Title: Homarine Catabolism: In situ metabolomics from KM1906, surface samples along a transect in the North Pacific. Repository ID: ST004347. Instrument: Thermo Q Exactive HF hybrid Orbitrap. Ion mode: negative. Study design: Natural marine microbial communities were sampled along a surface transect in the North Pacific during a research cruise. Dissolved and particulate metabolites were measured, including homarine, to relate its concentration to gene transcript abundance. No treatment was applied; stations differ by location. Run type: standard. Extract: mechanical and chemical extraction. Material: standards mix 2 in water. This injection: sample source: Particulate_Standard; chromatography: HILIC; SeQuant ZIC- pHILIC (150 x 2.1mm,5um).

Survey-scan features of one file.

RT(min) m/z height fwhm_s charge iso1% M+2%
18.58 134.035 2.1e5 14 - - -
18.58 186.078 1.0e5 42 - - -
18.58 87.008 9.1e4 32 - - -
18.58 71.013 7.0e4 15 - - -
18.58 190.073 6.7e4 15 - - -
18.61 311.169 6.5e4 9 - - -
18.63 97.040 1.1e5 14 - - -
18.63 74.024 7.0e4 10 - - -
18.64 134.985 6.8e4 18 - - -
18.67 93.017 5.3e4 9 - - -
18.67 64.969 4.0e4 6 - - -
18.72 102.027 7.7e4 34 - - -
18.73 227.007 1.1e5 25 - - -
18.73 288.958 4.8e4 6 - - -
18.76 227.058 9.5e4 52 - - -
18.76 337.906 5.6e4 10 - - -
18.76 78.958 4.4e4 9 - - -
18.78 142.962 7.9e4 72 - - -
18.78 195.947 7.4e4 11 - - -
18.78 165.019 6.7e4 11 - - -
18.78 71.013 5.6e4 6 - - -
18.78 109.941 5.4e4 5 - - -
18.79 80.916 7.9e4 28 - - -
18.79 212.240 7.4e4 10 - - -
18.79 187.062 6.9e4 10 - - -
18.79 78.918 4.9e4 5 - - -
18.81 192.951 7.4e4 77 - - -
18.81 143.071 5.7e4 14 - - -
18.82 152.034 3.8e4 10 - - -
18.84 61.036 5.9e4 5 - - -
18.87 220.945 6.3e4 7 - - -
18.87 61.037 5.9e4 10 - - -
18.87 171.102 3.9e4 5 - - -
18.88 61.001 2.4e5 37 - - -
18.88 212.132 9.2e4 33 - - -
18.90 173.977 9.4e4 95 - - -
18.90 76.997 7.6e4 107 - - -
18.90 249.970 4.6e4 8 - - -
18.90 283.630 4.4e4 4 - - -
18.91 135.960 1.0e5 11 - - -
18.91 180.958 6.7e4 50 - - -
18.91 155.946 5.0e4 7 - - -
18.91 61.027 4.9e4 11 - - -
18.91 92.966 4.5e4 11 - - -
18.93 118.941 8.2e4 15 - - -
18.93 272.925 7.4e4 34 - - -
18.94 227.202 4.4e4 5 - - -
18.94 168.948 4.2e4 5 - - -
18.96 192.951 9.3e4 27 - - -
18.96 146.035 5.8e4 23 - - -
18.96 151.039 5.5e4 11 - - -
18.98 109.941 6.4e4 7 - - -
18.98 72.008 4.5e4 7 - - -
18.98 228.050 4.4e4 5 - - -
18.99 150.066 2.4e5 8 - - -
18.99 65.997 2.2e5 6 - - -
18.99 124.051 1.6e5 6 - - -
18.99 97.040 8.7e4 24 - - -
18.99 99.019 8.5e4 14 - - -
18.99 173.083 7.9e4 32 - - -
18.99 84.019 6.2e4 11 - - -
18.99 230.967 5.7e4 25 - - -
18.99 216.089 5.6e4 6 - - -
19.01 123.868 3.6e4 7 - - -
19.02 131.035 3.8e5 5 - - -
19.02 92.024 3.7e5 5 - - -
19.02 163.062 3.7e5 5 - - -
19.02 157.051 3.4e5 4 - - -
19.02 130.040 3.3e5 5 - - -
19.02 105.045 3.2e5 5 - - -
19.02 211.912 3.1e5 9 - - -
19.02 118.040 3.0e5 5 - - -
19.02 123.055 2.6e5 11 - - -
19.02 133.051 2.5e5 5 - - -
19.02 81.045 2.5e5 9 - - -
19.02 66.009 2.5e5 6 - - -
19.02 159.067 2.5e5 5 - - -
19.02 171.067 2.4e5 9 - - -
19.02 107.024 2.4e5 19 - - -
19.02 95.024 2.2e5 6 - - -
19.02 110.035 2.2e5 5 - - -
19.02 186.078 2.1e5 13 - - -
19.02 175.062 2.1e5 9 - - -
19.02 86.024 2.0e5 24 - - -
19.02 108.019 2.0e5 6 - - -
19.02 212.235 1.9e5 9 - - -
19.02 162.067 1.9e5 5 - - -
19.02 93.008 1.9e5 5 - - -
19.02 121.040 1.9e5 6 - - -
19.02 90.009 1.8e5 5 - - -
19.02 189.078 1.7e5 10 - - -
19.02 147.067 1.7e5 12 - - -
19.02 111.055 1.6e5 7 - - -
19.02 177.078 1.5e5 10 - - -
19.02 161.046 1.5e5 7 - - -
19.02 146.071 1.4e5 9 - - -
19.02 144.056 1.4e5 5 - - -
19.02 187.062 1.4e5 12 - - -
19.02 133.040 1.3e5 9 - - -
19.02 173.046 1.2e5 6 - - -
